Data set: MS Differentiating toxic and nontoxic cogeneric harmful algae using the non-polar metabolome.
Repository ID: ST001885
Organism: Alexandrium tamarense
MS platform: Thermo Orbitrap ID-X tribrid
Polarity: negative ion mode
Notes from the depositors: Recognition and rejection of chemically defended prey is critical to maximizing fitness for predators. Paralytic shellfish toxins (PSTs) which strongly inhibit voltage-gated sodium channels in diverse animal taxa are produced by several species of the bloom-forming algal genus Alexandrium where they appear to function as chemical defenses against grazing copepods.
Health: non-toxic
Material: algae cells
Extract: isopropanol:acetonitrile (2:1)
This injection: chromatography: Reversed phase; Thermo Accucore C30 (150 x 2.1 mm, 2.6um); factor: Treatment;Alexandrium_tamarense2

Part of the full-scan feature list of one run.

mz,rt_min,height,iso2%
723.422,2.63,1.7e5,-
708.550,2.63,1.7e5,-
452.383,2.63,1.7e5,-
886.554,2.63,1.6e5,-
749.594,2.63,1.5e5,-
515.331,2.63,1.5e5,-
535.474,2.63,1.4e5,-
677.500,2.63,1.3e5,-
767.604,2.63,1.3e5,-
691.515,2.63,1.3e5,-
637.447,2.63,1.2e5,-
821.615,2.63,1.2e5,-
899.585,2.64,5.4e5,-
707.583,2.64,1.4e5,-
931.520,2.64,1.3e5,-
1905.049,2.64,1.2e5,-
255.233,2.65,4.0e5,-
698.521,2.65,2.4e5,-
656.456,2.65,2.3e5,-
885.516,2.65,1.9e5,-
903.536,2.65,1.3e5,-
1089.511,2.66,7.2e5,-
992.522,2.66,7.0e5,17
698.485,2.66,4.6e5,-
930.531,2.66,4.0e5,-
927.634,2.66,2.9e5,-
654.495,2.66,1.7e5,-
902.549,2.67,3.8e5,-
1185.768,2.67,3.1e5,-
869.452,2.67,1.8e5,-
966.917,2.67,1.6e5,-
984.261,2.67,1.5e5,-
919.547,2.67,1.4e5,-
635.453,2.67,1.3e5,-
755.474,2.67,7.1e5,-
1689.972,2.67,7.0e5,71
688.453,2.67,3.2e5,-
745.446,2.67,3.1e5,-
1897.045,2.67,1.4e5,-
783.436,2.68,4.5e5,-
913.601,2.68,3.6e5,-
597.391,2.68,3.3e5,-
1091.516,2.68,1.7e5,-
855.490,2.68,1.3e5,-
587.408,2.68,1.3e5,-
883.467,2.69,2.9e5,-
672.488,2.69,2.1e5,-
687.463,2.69,1.5e5,-
735.449,2.70,7.0e5,-
479.339,2.70,7.0e5,-
687.448,2.70,4.8e5,-
695.453,2.70,4.2e5,-
281.249,2.70,4.0e5,-
891.657,2.70,2.5e5,-
709.432,2.70,1.9e5,-
571.413,2.70,1.5e5,-
838.605,2.71,3.8e5,-
465.305,2.71,2.4e5,-
652.479,2.71,2.3e5,-
801.516,2.71,1.9e5,-
652.524,2.71,1.9e5,-
624.529,2.71,1.6e5,-
382.174,2.71,1.6e5,-
1022.658,2.72,7.3e5,29
522.381,2.72,6.8e5,-
853.478,2.72,5.7e5,-
670.472,2.72,4.9e5,-
1303.670,2.72,4.8e5,30
526.457,2.72,4.6e5,-
774.517,2.72,3.4e5,-
439.416,2.72,3.2e5,-
649.541,2.72,2.9e5,-
769.466,2.72,2.4e5,-
524.441,2.72,2.2e5,-
651.557,2.72,2.0e5,-
736.404,2.72,2.0e5,-
905.531,2.72,1.9e5,-
665.406,2.72,1.8e5,-
912.562,2.72,1.4e5,-
776.459,2.72,1.4e5,-
647.525,2.72,1.4e5,-
836.532,2.72,1.4e5,-
521.422,2.72,1.3e5,-
669.458,2.72,1.3e5,-
673.407,2.72,1.3e5,-
554.487,2.72,1.2e5,-
719.453,2.73,7.6e5,-
658.482,2.73,6.2e5,36
623.393,2.73,6.2e5,-
837.548,2.73,5.9e5,-
355.321,2.73,5.7e5,-
637.468,2.73,5.6e5,-
607.494,2.73,4.8e5,-
577.483,2.73,4.7e5,-
836.509,2.73,4.6e5,48
339.290,2.73,4.0e5,-
527.396,2.73,3.8e5,-
635.525,2.73,3.8e5,-
159.975,2.73,3.8e5,-
341.269,2.73,3.6e5,-
1165.617,2.73,3.4e5,-
369.337,2.73,3.2e5,-
780.522,2.73,3.1e5,-
887.541,2.73,3.0e5,-
671.453,2.73,2.9e5,-
457.298,2.73,2.9e5,-
497.458,2.73,2.8e5,-
736.451,2.73,2.8e5,-
1017.471,2.73,2.5e5,-
867.559,2.73,2.0e5,-
693.567,2.73,2.0e5,-
622.505,2.73,1.9e5,-
713.464,2.73,1.9e5,-
696.456,2.73,1.8e5,-
576.430,2.73,1.7e5,-
821.554,2.73,1.7e5,-
510.426,2.73,1.6e5,-
865.543,2.73,1.5e5,-
639.557,2.73,1.5e5,-
550.457,2.73,1.4e5,-
156.066,2.73,1.3e5,-
611.525,2.73,1.2e5,-
691.551,2.73,1.2e5,-
492.370,2.74,7.3e5,-
507.443,2.74,6.9e5,-
855.595,2.74,4.9e5,-
1045.536,2.74,4.0e5,-
623.525,2.74,3.7e5,-
809.449,2.74,3.1e5,-
610.513,2.74,3.0e5,-
989.548,2.74,2.8e5,-
663.484,2.74,2.4e5,-
540.473,2.74,2.2e5,-
684.488,2.74,2.1e5,-
757.466,2.74,2.0e5,-
395.353,2.74,1.8e5,-
633.510,2.74,1.5e5,-
677.536,2.74,1.4e5,-
763.573,2.74,1.3e5,-
699.423,2.75,7.7e5,-
738.457,2.75,6.3e5,43
873.504,2.75,5.9e5,-
637.386,2.75,4.1e5,-
697.407,2.75,3.2e5,-
785.452,2.75,3.2e5,-
587.431,2.75,3.1e5,-
621.510,2.75,2.8e5,-
1131.753,2.75,2.7e5,-
685.490,2.75,2.1e5,-
1743.001,2.75,2.0e5,-
917.552,2.75,2.0e5,-
790.498,2.75,1.8e5,-
682.472,2.75,1.8e5,-
663.557,2.75,1.4e5,-
293.176,2.75,1.4e5,-
675.424,2.75,1.2e5,-
669.531,2.75,1.2e5,-
695.391,2.75,1.2e5,-
1744.014,2.76,4.9e5,49
507.222,2.76,4.8e5,-
759.482,2.76,1.8e5,-
443.273,2.76,1.4e5,-
723.448,2.76,1.3e5,-
1768.015,2.77,7.3e5,64
765.459,2.77,6.3e5,-
815.598,2.77,2.5e5,-
858.509,2.77,1.9e5,-
835.467,2.77,1.9e5,-
1628.058,2.77,1.2e5,-
757.490,2.77,1.2e5,-
897.569,2.78,4.3e5,-
701.440,2.78,3.5e5,-
1531.923,2.78,2.4e5,50
1941.230,2.78,2.1e5,-
804.925,2.78,1.8e5,-
818.083,2.78,1.6e5,-
852.568,2.78,1.5e5,-
690.467,2.78,1.5e5,-
1722.007,2.78,1.3e5,-
668.555,2.78,1.2e5,-
710.485,2.79,3.8e5,-
784.510,2.79,2.5e5,-
715.126,2.79,2.1e5,-
857.506,2.79,2.0e5,-
671.428,2.79,1.8e5,-
878.591,2.79,1.5e5,-
858.574,2.79,4.9e5,-
480.370,2.79,4.9e5,-
835.525,2.79,4.5e5,-
866.470,2.79,2.1e5,-
881.575,2.79,2.1e5,-
565.519,2.79,2.1e5,-
1141.617,2.79,1.8e5,-
694.490,2.79,1.2e5,-
682.526,2.80,4.4e5,-
649.468,2.80,3.2e5,-
509.458,2.80,2.5e5,-
723.475,2.80,2.4e5,-
735.436,2.80,2.4e5,-
851.564,2.80,1.9e5,-
